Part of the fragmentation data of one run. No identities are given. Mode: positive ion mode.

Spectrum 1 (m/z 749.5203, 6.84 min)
```
749.521 ... 100
117.089 ... 60
159.134 ... 50
133.083 ... 43
217.180 ... 38
233.174 ... 38
177.111 ... 32
101.093 ... 32
175.132 ... 31
89.055 ... 24
207.148 ... 23
283.178 ... 19
747.039 ... 15
236.169 ... 14
108.081 ... 13
291.209 ... 13
81.027 ... 12
146.092 ... 11
218.183 ... 11
747.554 ... 11
103.074 ... 11
178.127 ... 10
747.614 ... 8
265.195 ... 8
131.062 ... 8
204.149 ... 8
262.194 ... 8
746.560 ... 8
```

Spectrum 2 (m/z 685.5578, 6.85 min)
```
685.559 ... 100
117.089 ... 28
175.132 ... 21
233.174 ... 14
108.083 ... 12
137.105 ... 10
115.072 ... 7
291.217 ... 6
204.154 ... 6
166.127 ... 6
157.122 ... 5
159.136 ... 5
195.148 ... 5
99.076 ... 4
87.040 ... 4
101.093 ... 4
425.308 ... 3
234.178 ... 3
118.091 ... 3
89.057 ... 3
176.136 ... 3
349.262 ... 2
217.179 ... 2
367.277 ... 2
682.551 ... 2
133.084 ... 2
541.399 ... 2
262.198 ... 2
```

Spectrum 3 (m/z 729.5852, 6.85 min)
```
729.584 ... 100
159.137 ... 14
175.132 ... 9
117.087 ... 9
217.181 ... 6
101.091 ... 4
233.174 ... 3
89.055 ... 3
726.596 ... 3
309.276 ... 2
160.141 ... 2
87.077 ... 2
725.592 ... 2
727.582 ... 2
103.071 ... 1
204.153 ... 1
115.074 ... 1
294.211 ... 1
87.039 ... 1
133.082 ... 1
236.168 ... 1
146.112 ... 1
292.222 ... 1
176.137 ... 1
207.146 ... 1
218.187 ... 1
407.304 ... 1
291.226 ... 1
```

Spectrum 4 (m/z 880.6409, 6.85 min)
```
233.175 ... 100
175.131 ... 71
117.087 ... 67
262.195 ... 42
291.218 ... 39
108.081 ... 31
101.091 ... 27
204.149 ... 24
157.119 ... 21
137.104 ... 21
166.125 ... 21
115.067 ... 20
159.137 ... 19
349.259 ... 17
876.693 ... 15
877.675 ... 15
195.149 ... 13
541.400 ... 13
320.238 ... 13
87.040 ... 12
309.225 ... 11
367.272 ... 11
221.136 ... 11
133.083 ... 11
291.720 ... 11
99.076 ... 10
118.092 ... 10
89.057 ... 10
```

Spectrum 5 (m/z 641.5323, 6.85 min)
```
641.533 ... 100
175.130 ... 6
117.088 ... 6
159.142 ... 4
101.091 ... 3
233.176 ... 3
563.356 ... 3
639.514 ... 3
207.148 ... 3
217.179 ... 3
233.126 ... 2
89.057 ... 2
225.183 ... 2
155.101 ... 2
175.100 ... 2
564.344 ... 2
511.006 ... 2
235.118 ... 2
133.082 ... 2
511.320 ... 2
175.066 ... 1
97.061 ... 1
218.187 ... 1
563.491 ... 1
188.105 ... 1
307.279 ... 1
626.032 ... 1
639.461 ... 1
```

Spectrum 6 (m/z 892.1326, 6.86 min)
```
273.187 ... 100
244.164 ... 93
233.172 ... 88
175.131 ... 74
215.146 ... 66
302.213 ... 66
101.093 ... 63
888.094 ... 61
621.417 ... 58
157.122 ... 57
447.295 ... 54
389.249 ... 53
563.373 ... 53
159.133 ... 53
117.089 ... 51
888.604 ... 50
795.549 ... 45
331.219 ... 44
889.116 ... 43
505.344 ... 40
186.123 ... 40
177.116 ... 37
327.205 ... 37
99.078 ... 37
291.218 ... 35
185.117 ... 34
679.466 ... 34
737.500 ... 34
```

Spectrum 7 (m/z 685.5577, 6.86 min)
```
685.559 ... 100
117.088 ... 32
175.131 ... 21
233.176 ... 13
108.082 ... 12
137.105 ... 10
101.093 ... 8
115.071 ... 7
87.041 ... 6
159.138 ... 4
291.217 ... 4
166.125 ... 4
176.135 ... 4
217.177 ... 4
99.076 ... 4
204.154 ... 3
157.122 ... 3
133.084 ... 3
195.149 ... 3
483.352 ... 3
682.569 ... 3
367.269 ... 2
349.263 ... 2
407.297 ... 2
118.091 ... 2
425.309 ... 2
262.200 ... 2
215.161 ... 2
```

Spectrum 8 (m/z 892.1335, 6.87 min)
```
175.132 ... 100
244.166 ... 55
117.089 ... 54
159.137 ... 49
99.077 ... 40
679.457 ... 39
233.178 ... 35
389.255 ... 35
215.145 ... 35
186.121 ... 34
505.333 ... 34
621.418 ... 33
273.181 ... 31
101.093 ... 31
115.073 ... 30
331.227 ... 30
302.209 ... 29
563.374 ... 28
737.512 ... 25
157.124 ... 24
888.102 ... 24
795.537 ... 23
853.592 ... 22
214.137 ... 21
889.656 ... 21
235.162 ... 20
302.707 ... 20
251.183 ... 19
```

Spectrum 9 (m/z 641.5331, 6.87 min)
```
641.533 ... 100
117.086 ... 3
217.182 ... 3
161.115 ... 3
159.139 ... 3
175.132 ... 2
87.040 ... 2
621.588 ... 2
99.077 ... 2
133.083 ... 2
169.093 ... 2
233.176 ... 2
337.099 ... 2
309.237 ... 2
371.224 ... 2
622.554 ... 2
115.075 ... 2
563.354 ... 1
639.388 ... 1
156.089 ... 1
163.151 ... 1
239.145 ... 1
639.459 ... 1
116.076 ... 1
178.120 ... 1
339.174 ... 1
127.112 ... 1
215.187 ... 1
```

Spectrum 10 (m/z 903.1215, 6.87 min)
```
903.125 ... 100
901.613 ... 31
159.137 ... 20
217.179 ... 12
900.149 ... 12
900.647 ... 10
117.087 ... 10
115.071 ... 9
175.132 ... 9
899.673 ... 9
133.085 ... 9
101.094 ... 8
302.212 ... 7
900.740 ... 7
87.075 ... 6
207.149 ... 6
447.289 ... 6
233.174 ... 5
294.194 ... 5
737.508 ... 5
157.120 ... 4
679.457 ... 4
901.169 ... 4
167.133 ... 4
503.311 ... 4
840.010 ... 4
396.376 ... 3
292.219 ... 3
```

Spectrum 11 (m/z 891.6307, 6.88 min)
```
117.088 ... 100
175.131 ... 99
244.167 ... 88
215.144 ... 74
186.124 ... 67
302.206 ... 65
273.185 ... 63
157.122 ... 62
101.093 ... 51
233.175 ... 51
159.137 ... 48
206.137 ... 41
679.462 ... 38
737.500 ... 37
795.545 ... 37
447.293 ... 34
331.225 ... 34
291.218 ... 32
505.347 ... 31
360.247 ... 31
389.266 ... 31
217.179 ... 29
115.073 ... 27
360.744 ... 27
887.593 ... 27
563.370 ... 26
888.589 ... 26
157.100 ... 25
```

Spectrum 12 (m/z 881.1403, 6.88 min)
```
233.174 ... 100
175.132 ... 96
117.088 ... 91
137.105 ... 54
291.217 ... 52
115.073 ... 46
157.122 ... 43
204.151 ... 40
101.091 ... 39
108.082 ... 39
159.136 ... 35
99.076 ... 30
195.147 ... 28
349.258 ... 27
262.194 ... 25
166.126 ... 23
217.177 ... 22
407.299 ... 20
320.240 ... 19
599.438 ... 16
541.387 ... 15
483.351 ... 15
425.311 ... 14
715.517 ... 13
292.219 ... 11
224.166 ... 11
383.369 ... 11
234.175 ... 11
```

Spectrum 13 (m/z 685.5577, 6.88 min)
```
685.560 ... 100
117.088 ... 23
175.131 ... 20
108.082 ... 11
233.175 ... 11
137.103 ... 6
159.136 ... 5
101.091 ... 5
291.218 ... 4
166.125 ... 4
682.565 ... 4
177.110 ... 4
115.072 ... 4
204.151 ... 3
87.041 ... 3
89.055 ... 3
133.081 ... 2
683.557 ... 2
425.307 ... 2
99.077 ... 2
407.303 ... 2
349.262 ... 2
681.556 ... 2
118.092 ... 2
176.133 ... 2
207.143 ... 2
195.150 ... 2
217.177 ... 1
```

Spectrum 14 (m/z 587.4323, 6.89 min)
```
117.089 ... 100
175.131 ... 67
108.082 ... 46
137.104 ... 32
166.123 ... 29
87.040 ... 26
233.174 ... 25
558.018 ... 22
89.055 ... 21
291.216 ... 21
115.071 ... 19
157.116 ... 19
99.077 ... 16
101.094 ... 14
427.309 ... 13
133.083 ... 13
204.160 ... 12
118.092 ... 12
559.013 ... 10
186.122 ... 10
234.179 ... 10
349.261 ... 10
418.019 ... 8
188.104 ... 8
231.160 ... 8
251.187 ... 8
569.360 ... 8
581.416 ... 8
```

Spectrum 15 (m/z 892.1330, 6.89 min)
```
186.122 ... 100
101.093 ... 95
302.208 ... 74
244.165 ... 72
117.088 ... 71
215.144 ... 70
273.186 ... 68
159.137 ... 65
175.130 ... 61
233.175 ... 58
505.336 ... 54
679.460 ... 49
99.077 ... 43
115.072 ... 42
621.420 ... 42
563.387 ... 40
795.541 ... 40
447.292 ... 40
157.104 ... 39
389.256 ... 37
235.160 ... 35
561.362 ... 31
264.180 ... 29
680.463 ... 29
360.248 ... 28
888.103 ... 28
737.499 ... 27
206.140 ... 27
```

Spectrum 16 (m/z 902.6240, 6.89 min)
```
902.619 ... 100
900.654 ... 11
900.144 ... 10
217.182 ... 9
207.148 ... 8
133.082 ... 7
159.136 ... 7
117.088 ... 6
175.131 ... 4
233.173 ... 4
459.282 ... 4
265.191 ... 3
447.293 ... 3
294.205 ... 3
215.145 ... 3
383.372 ... 3
503.312 ... 2
795.550 ... 2
679.460 ... 2
899.667 ... 2
621.413 ... 2
218.184 ... 2
221.140 ... 2
737.506 ... 2
622.447 ... 2
157.122 ... 2
173.114 ... 2
254.203 ... 2
```

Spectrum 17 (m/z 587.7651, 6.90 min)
```
117.089 ... 100
137.105 ... 79
108.082 ... 76
175.131 ... 70
233.174 ... 35
115.073 ... 33
586.046 ... 29
118.091 ... 24
157.119 ... 21
166.128 ... 17
291.213 ... 17
204.151 ... 16
176.136 ... 16
558.020 ... 13
99.076 ... 13
507.423 ... 13
101.094 ... 12
102.099 ... 9
83.082 ... 8
235.181 ... 8
585.493 ... 8
367.260 ... 8
425.309 ... 8
79.059 ... 8
87.038 ... 7
586.004 ... 7
217.178 ... 7
234.180 ... 6
```

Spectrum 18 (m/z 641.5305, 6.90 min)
```
641.531 ... 100
117.087 ... 13
159.136 ... 7
207.146 ... 6
175.130 ... 5
101.091 ... 4
639.435 ... 3
349.255 ... 3
89.054 ... 3
146.111 ... 3
265.185 ... 2
407.302 ... 2
281.263 ... 2
411.357 ... 2
103.074 ... 2
638.526 ... 2
320.660 ... 2
367.245 ... 2
191.126 ... 2
472.308 ... 2
279.198 ... 2
353.145 ... 2
167.110 ... 2
196.148 ... 2
219.158 ... 2
327.265 ... 2
328.187 ... 2
233.176 ... 1
```

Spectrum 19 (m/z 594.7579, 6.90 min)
```
117.088 ... 100
175.132 ... 74
115.072 ... 47
233.176 ... 46
108.082 ... 46
157.119 ... 43
195.804 ... 38
99.076 ... 33
157.104 ... 26
81.027 ... 24
367.271 ... 23
389.257 ... 21
447.298 ... 21
103.072 ... 20
448.290 ... 19
89.057 ... 19
273.195 ... 18
137.102 ... 16
186.141 ... 14
186.128 ... 13
431.293 ... 13
178.123 ... 13
217.191 ... 13
550.240 ... 13
307.271 ... 13
311.292 ... 12
117.115 ... 12
177.120 ... 12
```

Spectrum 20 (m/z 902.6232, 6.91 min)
```
902.625 ... 100
900.646 ... 13
117.088 ... 13
159.135 ... 10
217.179 ... 9
900.146 ... 9
207.148 ... 7
175.130 ... 7
233.173 ... 7
101.094 ... 5
178.125 ... 4
273.184 ... 4
679.454 ... 4
196.151 ... 3
236.165 ... 3
265.190 ... 3
459.272 ... 3
899.618 ... 3
244.165 ... 3
133.084 ... 3
81.028 ... 3
294.213 ... 3
505.330 ... 3
389.255 ... 3
621.424 ... 2
218.180 ... 2
349.262 ... 2
545.361 ... 2
```

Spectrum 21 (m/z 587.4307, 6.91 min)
```
175.132 ... 100
117.088 ... 79
108.083 ... 75
137.102 ... 47
157.120 ... 46
233.175 ... 42
99.076 ... 34
115.071 ... 28
367.271 ... 26
101.093 ... 23
558.016 ... 21
159.135 ... 20
166.129 ... 19
291.220 ... 18
204.154 ... 18
483.358 ... 18
425.308 ... 16
87.038 ... 10
103.071 ... 8
541.399 ... 8
407.294 ... 7
309.240 ... 7
284.264 ... 7
464.791 ... 7
507.424 ... 7
79.060 ... 6
176.132 ... 6
178.986 ... 6
```

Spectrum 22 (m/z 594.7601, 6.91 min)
```
108.082 ... 100
117.088 ... 58
175.132 ... 48
137.103 ... 39
447.291 ... 35
389.247 ... 31
195.148 ... 25
233.174 ... 23
217.189 ... 22
101.094 ... 21
99.077 ... 21
166.131 ... 20
273.187 ... 19
564.381 ... 16
157.125 ... 16
176.136 ... 16
563.369 ... 15
244.169 ... 14
224.175 ... 13
367.267 ... 13
103.077 ... 13
211.099 ... 12
591.394 ... 11
121.079 ... 11
177.123 ... 11
197.119 ... 11
281.204 ... 11
207.140 ... 11
```

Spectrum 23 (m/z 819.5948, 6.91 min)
```
819.597 ... 100
817.632 ... 63
815.614 ... 12
159.136 ... 11
175.130 ... 8
816.628 ... 4
217.179 ... 4
233.169 ... 4
157.113 ... 3
291.211 ... 3
87.040 ... 3
133.082 ... 3
160.137 ... 3
815.877 ... 3
```

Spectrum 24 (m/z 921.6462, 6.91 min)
```
919.706 ... 100
217.179 ... 38
159.137 ... 36
918.130 ... 31
117.088 ... 30
917.631 ... 23
175.132 ... 20
273.187 ... 13
918.622 ... 12
919.129 ... 11
157.120 ... 10
389.255 ... 10
360.249 ... 8
302.704 ... 8
233.176 ... 8
101.088 ... 7
331.731 ... 7
186.122 ... 7
331.225 ... 7
244.167 ... 6
563.378 ... 6
679.461 ... 6
918.702 ... 6
115.068 ... 6
133.086 ... 6
891.631 ... 6
311.218 ... 5
167.134 ... 5
```

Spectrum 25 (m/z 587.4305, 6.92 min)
```
117.089 ... 100
175.132 ... 84
108.083 ... 67
166.127 ... 62
137.104 ... 38
291.216 ... 37
157.122 ... 35
233.175 ... 34
115.074 ... 31
99.077 ... 24
195.148 ... 24
87.039 ... 22
118.094 ... 19
349.257 ... 18
101.090 ... 14
97.061 ... 12
558.014 ... 11
176.136 ... 10
234.178 ... 10
158.125 ... 9
177.111 ... 9
289.200 ... 7
425.309 ... 7
542.396 ... 7
262.191 ... 7
475.991 ... 7
252.189 ... 7
367.269 ... 6
```

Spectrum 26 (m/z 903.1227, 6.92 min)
```
903.124 ... 100
159.136 ... 18
900.645 ... 14
217.178 ... 13
900.143 ... 11
101.092 ... 7
175.131 ... 7
901.158 ... 7
117.087 ... 6
233.174 ... 5
621.415 ... 5
563.386 ... 5
207.146 ... 4
177.111 ... 4
265.190 ... 3
83.081 ... 3
160.141 ... 3
157.120 ... 3
737.499 ... 3
87.072 ... 3
215.144 ... 3
236.170 ... 3
178.123 ... 3
81.028 ... 3
115.070 ... 3
167.134 ... 2
448.295 ... 2
232.124 ... 2
```

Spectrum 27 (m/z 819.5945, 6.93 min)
```
819.595 ... 100
817.636 ... 39
815.633 ... 12
816.626 ... 10
117.087 ... 7
415.255 ... 6
233.173 ... 5
159.139 ... 4
175.131 ... 3
384.362 ... 3
186.124 ... 3
115.072 ... 3
134.094 ... 3
167.133 ... 3
217.181 ... 2
292.223 ... 2
584.395 ... 2
522.333 ... 2
815.549 ... 2
160.136 ... 2
101.093 ... 2
811.578 ... 2
375.230 ... 2
643.309 ... 2
```

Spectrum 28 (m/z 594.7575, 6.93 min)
```
175.129 ... 100
108.082 ... 68
166.127 ... 52
215.153 ... 49
447.293 ... 40
87.038 ... 39
195.803 ... 34
117.088 ... 34
244.167 ... 34
196.136 ... 30
186.121 ... 27
137.105 ... 27
389.252 ... 27
157.116 ... 24
115.072 ... 23
81.027 ... 23
273.190 ... 21
204.156 ... 21
233.174 ... 19
282.278 ... 18
456.317 ... 16
575.526 ... 16
381.323 ... 16
505.335 ... 15
592.466 ... 15
203.760 ... 14
234.828 ... 14
99.077 ... 13
```

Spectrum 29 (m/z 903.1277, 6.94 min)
```
903.122 ... 100
159.137 ... 14
217.180 ... 10
900.139 ... 9
175.128 ... 8
117.089 ... 7
900.646 ... 7
236.168 ... 6
89.056 ... 5
101.092 ... 5
265.190 ... 5
233.170 ... 4
795.534 ... 4
679.452 ... 4
207.147 ... 4
447.824 ... 4
563.371 ... 4
87.076 ... 4
323.231 ... 3
901.157 ... 3
244.166 ... 3
901.123 ... 3
177.113 ... 3
505.331 ... 3
273.188 ... 3
103.072 ... 3
352.250 ... 2
309.197 ... 2
```

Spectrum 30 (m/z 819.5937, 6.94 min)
```
819.597 ... 100
817.637 ... 32
815.624 ... 12
816.616 ... 7
117.088 ... 6
217.179 ... 6
175.131 ... 5
159.137 ... 5
233.178 ... 4
133.085 ... 4
157.117 ... 3
466.349 ... 3
195.150 ... 3
101.091 ... 3
415.253 ... 3
294.222 ... 2
276.223 ... 2
115.071 ... 2
224.176 ... 2
380.233 ... 2
87.076 ... 2
816.562 ... 2
408.268 ... 2
784.735 ... 2
815.520 ... 2
173.112 ... 2
224.132 ... 2
459.278 ... 2
```

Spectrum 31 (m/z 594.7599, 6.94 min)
```
108.084 ... 100
117.088 ... 75
166.125 ... 64
215.147 ... 52
99.077 ... 45
175.131 ... 45
137.103 ... 37
331.214 ... 36
157.120 ... 36
81.028 ... 31
87.041 ... 29
233.176 ... 27
195.148 ... 27
206.141 ... 25
563.376 ... 25
224.171 ... 22
447.294 ... 22
195.806 ... 21
196.143 ... 20
235.170 ... 18
157.099 ... 18
101.095 ... 16
115.069 ... 15
310.312 ... 15
433.316 ... 15
592.505 ... 14
87.078 ... 13
291.212 ... 13
```

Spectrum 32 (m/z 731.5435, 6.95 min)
```
731.542 ... 100
729.583 ... 38
117.088 ... 16
309.279 ... 12
159.135 ... 9
175.132 ... 8
217.180 ... 8
233.173 ... 7
101.096 ... 4
204.154 ... 4
115.075 ... 3
103.073 ... 3
108.084 ... 2
99.074 ... 2
207.149 ... 2
157.122 ... 2
81.025 ... 2
728.579 ... 2
727.825 ... 2
265.190 ... 2
221.143 ... 2
727.499 ... 2
144.094 ... 2
310.284 ... 2
545.367 ... 2
349.267 ... 2
203.184 ... 2
133.082 ... 2
```

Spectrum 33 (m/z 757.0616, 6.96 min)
```
159.136 ... 100
117.087 ... 63
217.179 ... 59
175.131 ... 55
371.229 ... 54
101.091 ... 40
383.366 ... 29
233.173 ... 22
372.232 ... 20
133.086 ... 19
291.218 ... 17
87.077 ... 16
753.613 ... 15
196.155 ... 15
177.116 ... 13
384.371 ... 13
89.057 ... 13
215.140 ... 12
167.135 ... 11
273.193 ... 11
160.139 ... 10
755.190 ... 10
235.193 ... 10
103.072 ... 9
253.193 ... 9
99.080 ... 8
81.026 ... 8
310.275 ... 8
```

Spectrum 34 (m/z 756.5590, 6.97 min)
```
175.133 ... 100
159.136 ... 96
117.087 ... 78
101.093 ... 70
217.180 ... 40
87.077 ... 33
371.229 ... 31
233.175 ... 31
383.365 ... 30
291.216 ... 28
103.071 ... 22
133.082 ... 18
160.139 ... 18
167.130 ... 15
407.303 ... 15
349.266 ... 12
373.242 ... 12
145.119 ... 11
218.180 ... 11
372.230 ... 11
753.604 ... 11
115.074 ... 10
384.364 ... 9
207.142 ... 9
477.321 ... 9
176.132 ... 9
88.081 ... 9
458.803 ... 9
```

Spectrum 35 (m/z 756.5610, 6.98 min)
```
159.136 ... 100
175.131 ... 76
117.088 ... 75
217.179 ... 45
101.093 ... 39
371.231 ... 23
160.141 ... 20
291.216 ... 18
233.175 ... 17
383.367 ... 13
103.073 ... 13
752.601 ... 10
753.616 ... 10
118.093 ... 10
196.154 ... 8
99.077 ... 8
219.158 ... 8
234.176 ... 8
115.075 ... 7
87.039 ... 6
333.263 ... 6
207.145 ... 6
119.087 ... 6
177.131 ... 6
145.123 ... 5
167.135 ... 5
133.086 ... 5
407.300 ... 5
```

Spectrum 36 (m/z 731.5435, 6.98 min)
```
731.543 ... 100
729.587 ... 30
117.090 ... 7
309.277 ... 7
159.135 ... 6
175.127 ... 5
217.180 ... 3
728.591 ... 3
233.173 ... 2
101.094 ... 2
207.149 ... 2
178.127 ... 2
727.572 ... 2
164.108 ... 2
177.108 ... 2
728.564 ... 2
327.202 ... 2
328.208 ... 1
384.364 ... 1
294.212 ... 1
89.056 ... 1
281.249 ... 1
410.718 ... 1
427.299 ... 1
727.517 ... 1
455.309 ... 1
204.154 ... 1
561.901 ... 1
```

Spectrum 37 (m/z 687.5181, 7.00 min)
```
687.517 ... 100
685.560 ... 18
175.132 ... 12
117.088 ... 11
159.135 ... 6
309.279 ... 5
233.176 ... 5
108.082 ... 4
115.073 ... 3
87.042 ... 3
101.093 ... 3
569.317 ... 3
157.118 ... 3
513.255 ... 3
625.382 ... 2
195.148 ... 2
425.310 ... 2
217.178 ... 2
310.277 ... 2
89.055 ... 2
215.160 ... 2
176.139 ... 1
459.282 ... 1
166.128 ... 1
685.431 ... 1
384.362 ... 1
684.562 ... 1
291.213 ... 1
```

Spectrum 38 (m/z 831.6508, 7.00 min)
```
831.651 ... 100
159.136 ... 12
117.088 ... 8
217.179 ... 5
233.172 ... 5
175.131 ... 5
177.114 ... 3
101.094 ... 3
133.083 ... 3
108.082 ... 2
207.145 ... 2
829.530 ... 2
81.027 ... 2
829.663 ... 2
178.123 ... 2
99.078 ... 2
275.226 ... 2
828.650 ... 2
218.182 ... 2
118.090 ... 2
103.069 ... 1
829.051 ... 1
827.618 ... 1
160.141 ... 1
115.071 ... 1
283.222 ... 1
87.041 ... 1
225.177 ... 1
```

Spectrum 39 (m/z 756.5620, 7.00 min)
```
159.136 ... 100
117.089 ... 75
217.179 ... 53
175.132 ... 50
101.094 ... 38
233.175 ... 31
218.183 ... 19
87.077 ... 17
99.076 ... 13
103.072 ... 12
291.215 ... 11
115.073 ... 10
383.365 ... 10
349.263 ... 9
157.119 ... 8
225.177 ... 7
371.223 ... 6
465.342 ... 6
160.139 ... 6
176.134 ... 6
407.295 ... 6
384.378 ... 6
753.583 ... 6
273.214 ... 5
231.165 ... 5
752.727 ... 5
350.260 ... 5
411.382 ... 5
```

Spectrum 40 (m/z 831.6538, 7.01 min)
```
831.651 ... 100
159.135 ... 11
217.180 ... 10
175.134 ... 8
117.089 ... 7
233.173 ... 4
89.056 ... 3
133.081 ... 3
218.184 ... 2
207.104 ... 2
87.039 ... 2
115.072 ... 2
828.699 ... 2
225.174 ... 2
469.284 ... 2
101.094 ... 2
827.642 ... 2
161.114 ... 1
207.149 ... 1
291.216 ... 1
157.117 ... 1
236.160 ... 1
87.078 ... 1
280.189 ... 1
829.576 ... 1
829.648 ... 1
265.186 ... 1
828.611 ... 1
```

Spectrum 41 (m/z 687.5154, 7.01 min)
```
687.518 ... 100
685.560 ... 22
117.088 ... 12
159.135 ... 11
175.134 ... 10
108.083 ... 8
233.174 ... 7
625.392 ... 6
309.278 ... 6
99.076 ... 5
115.073 ... 5
166.127 ... 5
137.103 ... 4
87.076 ... 4
291.218 ... 4
87.040 ... 4
483.354 ... 4
217.179 ... 3
173.117 ... 3
684.542 ... 3
684.572 ... 3
178.121 ... 3
167.135 ... 3
101.091 ... 3
195.805 ... 2
665.894 ... 2
683.788 ... 2
215.160 ... 2
```

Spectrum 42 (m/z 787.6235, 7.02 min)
```
787.624 ... 100
159.137 ... 11
117.088 ... 10
217.177 ... 8
233.171 ... 8
175.133 ... 7
101.092 ... 7
133.084 ... 4
87.077 ... 3
349.261 ... 2
160.137 ... 2
785.610 ... 2
207.149 ... 2
786.020 ... 2
783.613 ... 2
103.074 ... 2
785.018 ... 2
784.636 ... 2
173.118 ... 2
204.153 ... 2
177.108 ... 2
99.075 ... 2
265.186 ... 2
273.191 ... 2
309.282 ... 2
89.056 ... 1
108.081 ... 1
195.150 ... 1
```

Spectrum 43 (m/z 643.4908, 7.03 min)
```
643.493 ... 100
641.530 ... 14
117.089 ... 5
175.129 ... 5
159.132 ... 5
101.094 ... 4
178.128 ... 3
87.075 ... 3
133.087 ... 2
187.123 ... 2
233.177 ... 2
166.132 ... 2
377.277 ... 2
243.153 ... 2
117.070 ... 2
217.179 ... 2
166.088 ... 2
344.197 ... 2
585.353 ... 2
640.545 ... 2
588.700 ... 2
84.082 ... 2
177.101 ... 2
237.018 ... 2
565.356 ... 2
115.085 ... 1
154.983 ... 1
641.474 ... 1
```

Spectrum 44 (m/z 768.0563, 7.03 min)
```
159.137 ... 100
217.179 ... 99
117.088 ... 53
207.145 ... 49
101.092 ... 36
233.176 ... 36
265.194 ... 33
103.072 ... 32
175.130 ... 27
371.228 ... 27
236.164 ... 26
89.057 ... 22
178.127 ... 19
133.083 ... 17
221.140 ... 15
218.184 ... 15
765.650 ... 15
177.113 ... 13
294.215 ... 13
81.027 ... 12
196.154 ... 12
395.373 ... 11
83.082 ... 11
87.075 ... 11
257.247 ... 11
275.228 ... 10
349.256 ... 10
160.141 ... 10
```

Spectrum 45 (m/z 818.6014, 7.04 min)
```
355.286 ... 100
383.317 ... 46
384.321 ... 17
356.292 ... 16
159.137 ... 12
117.088 ... 11
155.140 ... 6
755.500 ... 6
217.179 ... 6
175.131 ... 5
727.461 ... 5
773.509 ... 5
101.091 ... 5
756.493 ... 4
```

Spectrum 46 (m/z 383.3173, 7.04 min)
```
383.314 ... 100
155.144 ... 39
81.066 ... 14
95.080 ... 12
235.234 ... 9
133.096 ... 8
143.959 ... 8
247.246 ... 8
85.096 ... 7
149.130 ... 7
179.104 ... 6
172.109 ... 6
254.111 ... 6
175.139 ... 6
111.076 ... 5
161.126 ... 5
147.120 ... 5
156.146 ... 5
82.067 ... 5
119.045 ... 4
137.130 ... 4
381.345 ... 4
```

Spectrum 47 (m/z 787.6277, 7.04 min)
```
787.627 ... 100
159.136 ... 15
217.181 ... 13
101.092 ... 13
175.133 ... 11
117.088 ... 9
233.172 ... 8
87.076 ... 5
115.073 ... 5
207.147 ... 4
196.158 ... 4
291.218 ... 3
176.137 ... 3
87.040 ... 3
785.598 ... 3
133.082 ... 3
236.172 ... 3
161.116 ... 2
349.256 ... 2
160.142 ... 2
679.415 ... 2
786.015 ... 2
83.080 ... 2
784.631 ... 2
139.106 ... 2
292.217 ... 2
99.078 ... 2
262.199 ... 2
```

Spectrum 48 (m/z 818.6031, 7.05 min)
```
355.285 ... 100
383.316 ... 50
356.290 ... 22
159.138 ... 13
384.317 ... 11
755.495 ... 9
757.489 ... 6
233.175 ... 6
175.130 ... 6
217.179 ... 6
155.141 ... 5
117.088 ... 5
727.462 ... 5
```

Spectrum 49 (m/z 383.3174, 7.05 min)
```
383.317 ... 100
155.140 ... 31
137.131 ... 9
338.346 ... 8
221.234 ... 7
161.131 ... 6
83.071 ... 5
99.115 ... 5
117.961 ... 5
247.241 ... 5
75.019 ... 4
361.828 ... 4
122.077 ... 4
173.130 ... 4
175.149 ... 4
88.081 ... 3
299.269 ... 3
89.057 ... 3
149.128 ... 3
87.074 ... 3
191.002 ... 3
199.092 ... 3
309.208 ... 3
169.085 ... 3
341.096 ... 3
378.990 ... 3
```

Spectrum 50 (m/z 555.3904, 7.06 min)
```
355.283 ... 100
383.317 ... 58
356.289 ... 21
127.114 ... 13
552.640 ... 11
355.328 ... 9
159.135 ... 9
155.139 ... 8
384.326 ... 7
143.104 ... 7
274.033 ... 6
553.481 ... 6
133.083 ... 6
195.091 ... 5
551.642 ... 5
103.073 ... 5
95.073 ... 5
174.115 ... 5
207.786 ... 5
115.074 ... 5
178.111 ... 5
300.263 ... 5
495.297 ... 5
117.090 ... 4
388.251 ... 4
401.261 ... 4
420.148 ... 4
175.132 ... 4
```

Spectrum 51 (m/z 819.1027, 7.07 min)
```
355.285 ... 100
383.316 ... 45
356.289 ... 20
159.136 ... 14
117.088 ... 12
384.321 ... 12
755.494 ... 12
217.179 ... 9
233.174 ... 6
175.134 ... 6
756.499 ... 5
155.142 ... 5
757.492 ... 5
101.093 ... 5
727.477 ... 5
```

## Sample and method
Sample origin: Homo sapiens
Instrument: maXis
Clinical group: healthy
Material: skin
Data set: DrugMetabolism
Repository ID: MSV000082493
